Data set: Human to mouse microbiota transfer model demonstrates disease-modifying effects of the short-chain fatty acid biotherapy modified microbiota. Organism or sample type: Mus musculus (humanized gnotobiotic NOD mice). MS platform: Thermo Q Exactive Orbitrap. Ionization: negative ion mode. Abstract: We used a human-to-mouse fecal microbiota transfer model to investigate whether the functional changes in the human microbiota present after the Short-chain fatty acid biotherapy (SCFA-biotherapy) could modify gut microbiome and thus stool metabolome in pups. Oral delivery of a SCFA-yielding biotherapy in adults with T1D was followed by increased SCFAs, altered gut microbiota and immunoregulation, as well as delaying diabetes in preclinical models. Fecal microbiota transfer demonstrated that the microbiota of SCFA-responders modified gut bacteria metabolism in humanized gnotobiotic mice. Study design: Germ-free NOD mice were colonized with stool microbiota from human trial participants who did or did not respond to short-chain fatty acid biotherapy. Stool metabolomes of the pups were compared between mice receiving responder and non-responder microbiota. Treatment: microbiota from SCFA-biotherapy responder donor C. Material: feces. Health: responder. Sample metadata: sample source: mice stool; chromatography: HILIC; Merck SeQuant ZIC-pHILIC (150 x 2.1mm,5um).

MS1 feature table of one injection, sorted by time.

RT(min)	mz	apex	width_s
4.50	361.180	1.8e6	21
4.50	398.163	1.4e6	12
4.50	349.239	1.3e6	5
4.50	351.217	1.2e6	7
4.52	519.327	2.3e6	26
4.52	484.316	1.6e6	10
4.53	301.143	2.1e6	12
4.53	557.330	1.7e6	5
4.53	404.274	1.6e6	9
4.53	460.284	1.5e6	12
4.53	415.187	1.3e6	6
4.53	466.306	1.1e6	6
4.53	395.138	1.1e6	11
4.53	314.109	1.0e6	9
4.55	279.274	2.2e6	6
4.56	442.281	1.9e6	19
4.56	411.161	1.7e6	14
4.56	332.251	1.3e6	14
4.58	447.311	1.4e6	13
4.58	582.281	1.2e6	6
4.59	316.632	2.8e6	35
4.59	287.612	2.4e6	24
4.59	293.067	2.0e6	10
4.59	512.835	1.8e6	21
4.59	389.207	1.7e6	6
4.59	365.232	1.1e6	8
4.59	323.626	1.0e6	12
4.61	911.496	2.3e6	19
4.61	361.150	1.5e6	6
4.62	513.333	2.7e6	5
4.62	450.297	2.4e6	9
4.62	279.283	2.3e6	5
4.62	253.072	2.2e6	9
4.62	407.207	2.1e6	26
4.62	305.107	1.8e6	39
4.62	285.148	1.2e6	24
4.62	279.088	1.2e6	5
4.62	303.091	1.1e6	13
4.62	209.082	1.1e6	12
4.64	129.056	2.6e6	9
4.64	115.076	2.4e6	7
4.64	595.267	2.2e6	7
4.64	281.140	2.1e6	8
4.64	522.245	1.7e6	24
4.64	391.211	1.6e6	12
4.64	267.135	1.4e6	11
4.64	442.195	1.3e6	4
4.65	353.172	2.5e6	4
4.65	471.241	2.2e6	6
4.65	298.141	2.1e6	12
4.65	241.145	1.7e6	13
4.65	256.065	1.7e6	7
4.65	300.193	1.3e6	7
4.67	373.168	2.6e6	10
4.67	340.187	2.5e6	12
4.67	389.251	2.0e6	14
4.67	309.146	1.9e6	7
4.67	369.228	1.9e6	23
4.67	374.170	1.8e6	21
4.67	387.152	1.8e6	6
4.67	269.176	1.7e6	7
4.67	367.152	1.6e6	10
4.67	327.180	1.6e6	14
4.67	539.248	1.6e6	8
4.67	201.113	1.6e6	8
4.67	131.071	1.6e6	7
4.67	330.204	1.5e6	13
4.67	275.187	1.4e6	8
4.67	169.087	1.2e6	10
4.67	187.097	8.1e5	11
4.68	421.259	2.9e6	5
4.68	402.195	2.9e6	8
4.68	383.208	2.8e6	6
4.68	387.238	2.5e6	24
4.68	367.212	2.4e6	34
4.68	390.165	2.2e6	9
4.68	425.218	2.2e6	8
4.68	271.155	2.2e6	8
4.68	381.228	2.0e6	7
4.68	362.226	2.0e6	4
4.68	417.249	1.9e6	5
4.68	199.134	1.9e6	38
4.68	303.154	1.9e6	13
4.68	466.292	1.9e6	5
4.68	351.218	1.8e6	8
4.68	400.180	1.8e6	5
4.68	540.256	1.8e6	6
4.68	353.197	1.8e6	19
4.68	371.243	1.8e6	5
4.68	446.157	1.8e6	9
4.68	392.181	1.8e6	10
4.68	271.130	1.7e6	5
4.68	201.602	1.7e6	7
4.68	195.102	1.6e6	5
4.68	403.232	1.6e6	6
4.68	185.118	1.4e6	6
4.68	448.237	1.4e6	5
4.68	303.218	1.4e6	13
4.68	358.142	1.4e6	10
4.68	197.092	1.4e6	5
4.68	229.145	1.3e6	13
4.68	237.124	1.3e6	10
4.68	193.070	1.3e6	10
4.68	213.113	1.2e6	7
4.68	358.170	1.2e6	11
4.68	197.118	1.1e6	18
4.68	448.206	1.1e6	4
4.68	245.139	1.1e6	6
4.68	170.095	1.0e6	6
4.70	200.594	2.9e6	6
4.70	255.160	2.8e6	7
4.70	317.197	2.6e6	5
4.70	324.158	2.5e6	9
4.70	323.659	2.3e6	5
4.70	128.035	2.3e6	5
4.70	183.102	2.2e6	8
4.70	243.124	2.1e6	9
4.70	341.659	2.1e6	5
4.70	244.606	2.1e6	5
4.70	203.084	2.0e6	5
4.70	426.192	2.0e6	6
4.70	490.218	1.9e6	41
4.70	214.610	1.8e6	11
4.70	355.177	1.8e6	5
4.70	287.186	1.7e6	7
4.70	315.127	1.6e6	6
4.70	157.087	1.5e6	9
4.70	202.129	1.5e6	9
4.70	306.123	1.4e6	5
4.70	291.109	1.4e6	6
4.70	277.173	1.4e6	9
4.70	276.638	1.4e6	5
4.70	401.253	1.3e6	5
4.70	648.324	1.2e6	4
4.70	222.607	1.2e6	6
4.70	432.241	1.1e6	5
4.70	365.196	1.1e6	14
4.70	283.664	1.0e6	8
4.70	191.100	9.0e5	6
4.70	127.076	8.9e5	13
4.71	257.176	2.9e6	5
4.71	243.114	2.6e6	11
4.71	299.186	2.5e6	7
4.71	609.264	2.5e6	6
4.71	364.182	2.0e6	7
4.71	315.181	1.9e6	6
4.71	128.084	1.8e6	6
4.71	554.282	1.7e6	7
4.71	277.123	1.6e6	14
4.71	363.154	1.5e6	8
4.71	339.178	1.4e6	7
4.71	503.251	1.4e6	11
4.71	336.156	1.3e6	7
4.71	563.319	1.1e6	6
4.73	224.608	1.8e6	5
4.74	410.165	1.2e6	12
4.74	236.056	8.1e5	14
4.76	481.297	8.8e5	8
4.77	650.348	9.2e5	10
4.77	496.271	8.0e5	13
4.79	225.161	1.3e6	21
4.80	475.371	1.0e6	14
4.80	405.049	9.5e5	7
4.82	455.352	9.8e5	13
4.82	371.219	8.8e5	6
4.82	349.201	6.0e5	5
4.84	605.405	1.1e6	15
4.84	237.041	7.0e5	9
4.84	336.148	6.2e5	11
4.85	325.141	1.1e6	12
4.85	255.051	1.0e6	13
4.85	411.160	9.9e5	14
4.85	123.902	6.7e5	13
4.87	232.114	1.3e6	12
4.87	100.985	1.2e6	14
4.87	472.350	1.0e6	11
4.87	433.332	9.4e5	13
4.87	487.307	8.8e5	14
4.87	277.073	6.2e5	11
4.87	457.341	4.9e5	10
4.88	449.327	1.1e6	15
4.88	314.108	8.1e5	24
4.88	429.198	6.4e5	6
4.88	275.059	5.8e5	9
4.88	185.106	5.8e5	11
4.90	504.340	1.4e6	16
4.90	454.285	6.4e5	7
4.91	519.329	1.1e6	15
4.91	281.046	8.0e5	12
4.93	304.118	1.9e6	26
4.93	445.200	8.6e5	4
4.93	390.202	7.5e5	6
4.94	166.054	8.1e5	14
4.94	121.029	5.1e5	6
4.96	179.035	1.4e6	10
4.96	375.274	1.2e6	11
4.96	267.030	9.6e5	12
4.97	326.173	2.4e6	12
4.97	271.051	1.4e6	9
4.97	269.030	8.7e5	13
4.97	500.268	8.2e5	8
4.97	329.067	8.0e5	13
4.99	408.209	1.0e6	15
5.00	289.111	2.9e6	15
5.00	257.649	2.8e6	7
5.00	272.093	2.7e6	11
5.00	203.084	2.3e6	6
5.00	365.233	2.1e6	5
5.00	265.145	2.1e6	10
5.00	552.267	2.0e6	11
5.00	425.290	1.9e6	6
5.00	309.146	1.8e6	6
5.00	333.147	1.7e6	16
5.00	543.244	1.7e6	8
5.00	323.161	1.6e6	14
5.00	465.322	1.4e6	5
5.00	592.225	1.4e6	9
5.00	458.275	1.4e6	10
5.00	387.154	1.4e6	14
5.00	301.143	1.4e6	16
5.00	261.126	1.3e6	4
5.00	263.140	1.3e6	8
5.00	402.160	1.3e6	7
5.00	199.098	1.3e6	8
5.00	386.165	1.2e6	4
5.00	440.210	1.2e6	8
5.00	360.178	1.2e6	9
5.00	365.196	1.1e6	12
5.00	423.201	1.1e6	5
5.00	234.078	1.1e6	13
5.00	417.249	1.0e6	8
5.00	321.099	9.5e5	14
5.00	214.108	8.0e5	31
5.00	257.115	7.6e5	18
5.02	385.223	2.9e6	6
5.02	391.179	2.9e6	5
5.02	330.204	2.8e6	5
5.02	383.208	2.7e6	5
5.02	357.166	2.5e6	6
5.02	291.109	2.3e6	7
5.02	421.260	2.3e6	7
5.02	157.087	2.2e6	6
5.02	235.118	2.1e6	11
5.02	303.098	2.1e6	5
5.02	201.113	2.1e6	15
5.02	224.093	2.1e6	29
5.02	380.175	2.0e6	15
5.02	299.149	2.0e6	25
5.02	115.076	2.0e6	19
5.02	275.187	1.9e6	5
5.02	325.140	1.9e6	7
5.02	287.186	1.9e6	6
5.02	202.076	1.9e6	5
5.02	183.103	1.8e6	10
5.02	248.093	1.8e6	22
5.02	423.175	1.7e6	11
5.02	360.155	1.7e6	10
5.02	278.103	1.6e6	16
5.02	323.659	1.6e6	7
5.02	529.246	1.6e6	6
5.02	477.198	1.6e6	15
5.02	313.166	1.5e6	6
5.02	245.139	1.5e6	9
5.02	421.161	1.5e6	10
5.02	342.101	1.4e6	5
5.02	213.113	1.3e6	5
5.02	351.156	1.3e6	15
5.02	129.092	1.3e6	6
5.02	237.113	1.2e6	11
5.02	306.123	1.2e6	7
5.02	432.241	1.2e6	5
5.02	214.610	1.1e6	6
5.02	269.139	1.1e6	16
5.02	269.127	1.1e6	7
5.02	361.181	1.1e6	15
5.02	279.087	1.1e6	30
5.02	120.012	1.1e6	6
5.02	466.292	1.1e6	5
5.02	227.092	1.0e6	28
5.02	377.172	1.0e6	22
5.02	237.124	1.0e6	19
5.02	312.157	8.8e5	12
5.02	145.087	8.5e5	11
5.02	275.129	8.4e5	5
5.02	173.118	8.4e5	9
5.02	299.128	8.4e5	11
5.02	303.182	8.0e5	8
5.02	351.217	7.6e5	16
5.03	450.224	2.9e6	6
5.03	263.129	2.7e6	5
5.03	255.124	2.6e6	13
5.03	390.167	2.6e6	6
5.03	401.217	2.5e6	6
5.03	356.183	2.4e6	7
5.03	293.133	2.3e6	5
5.03	408.149	2.3e6	5
5.03	395.184	2.3e6	4
5.03	244.606	2.2e6	5
5.03	319.212	2.2e6	5
5.03	336.156	2.2e6	5
5.03	253.108	2.1e6	15
5.03	407.176	2.1e6	10
5.03	446.158	2.1e6	6
5.03	503.250	2.1e6	4
5.03	257.176	2.0e6	6
5.03	299.186	2.0e6	5
5.03	300.193	2.0e6	6
5.03	128.084	2.0e6	5
5.03	392.182	1.9e6	7
5.03	319.131	1.9e6	12
5.03	211.098	1.9e6	7
5.03	403.233	1.9e6	6
5.03	405.160	1.9e6	5
5.03	363.155	1.9e6	5
5.03	127.076	1.8e6	4
5.03	410.193	1.8e6	6
5.03	289.166	1.8e6	7
5.03	327.180	1.8e6	8
5.03	329.197	1.7e6	6
5.03	358.141	1.7e6	12
5.03	243.124	1.7e6	8
5.03	364.186	1.6e6	7
5.03	332.120	1.6e6	5
5.03	339.180	1.6e6	3
5.03	389.192	1.5e6	12
5.03	200.594	1.5e6	5
5.03	200.093	1.5e6	18
5.03	269.176	1.5e6	7
5.03	303.218	1.4e6	9
5.03	193.070	1.4e6	6
5.03	253.120	1.3e6	7
5.03	327.157	1.3e6	5
5.03	276.638	1.3e6	5
5.03	271.192	1.3e6	4
5.03	328.152	1.2e6	39
5.03	241.118	1.2e6	10
5.03	374.165	1.2e6	5
5.03	314.209	1.2e6	7
5.03	377.196	1.2e6	6
5.03	413.205	1.1e6	4
5.03	342.167	1.1e6	6
5.03	376.179	1.1e6	8
5.03	338.172	1.1e6	9
5.03	335.126	1.1e6	21
5.03	170.095	1.1e6	5
5.03	287.056	1.0e6	26
5.03	253.145	1.0e6	13
5.03	149.090	1.0e6	5
5.03	114.056	1.0e6	15
5.03	169.087	9.6e5	5
5.03	236.090	8.6e5	7
5.03	397.208	8.3e5	5
5.03	415.186	8.1e5	9
5.03	279.123	7.9e5	26
5.03	399.167	7.8e5	9
5.03	242.187	7.6e5	9
5.05	319.074	2.6e6	15
5.05	227.104	2.4e6	7
5.05	301.165	2.2e6	9
5.05	487.236	2.1e6	15
5.05	318.150	1.9e6	6
5.05	539.250	1.8e6	5
5.05	287.150	1.8e6	33
5.05	261.134	1.8e6	5
5.05	271.130	1.8e6	5
5.05	241.145	1.7e6	7
5.05	426.189	1.6e6	9
5.05	316.187	1.6e6	11
5.05	261.171	1.5e6	6
5.05	317.115	1.5e6	10
5.05	422.192	1.3e6	11
5.05	349.202	1.3e6	18
5.05	315.144	1.2e6	11
5.05	429.199	1.2e6	9
5.05	379.150	1.1e6	9
5.05	357.213	1.0e6	9
5.05	187.098	1.0e6	13
5.05	243.160	1.0e6	21
5.05	261.114	1.0e6	8
5.05	219.588	1.0e6	5
5.05	431.228	8.7e5	6
5.06	367.152	2.6e6	8
5.06	185.106	2.1e6	7
5.06	426.160	7.8e5	7
5.08	287.126	9.7e5	14
5.08	370.096	6.4e5	14
5.08	455.217	6.2e5	9
5.09	371.220	2.4e6	13
5.09	440.149	1.3e6	14
5.09	304.069	1.1e6	23
5.09	649.271	9.3e5	9
5.09	220.097	7.1e5	19
5.09	340.157	6.3e5	12
5.11	202.596	7.5e5	10
5.11	406.198	6.3e5	16
5.11	280.264	4.5e5	14
5.12	355.163	1.0e6	28
5.12	241.108	7.1e5	14
5.12	412.153	7.1e5	12
5.12	265.072	6.7e5	21
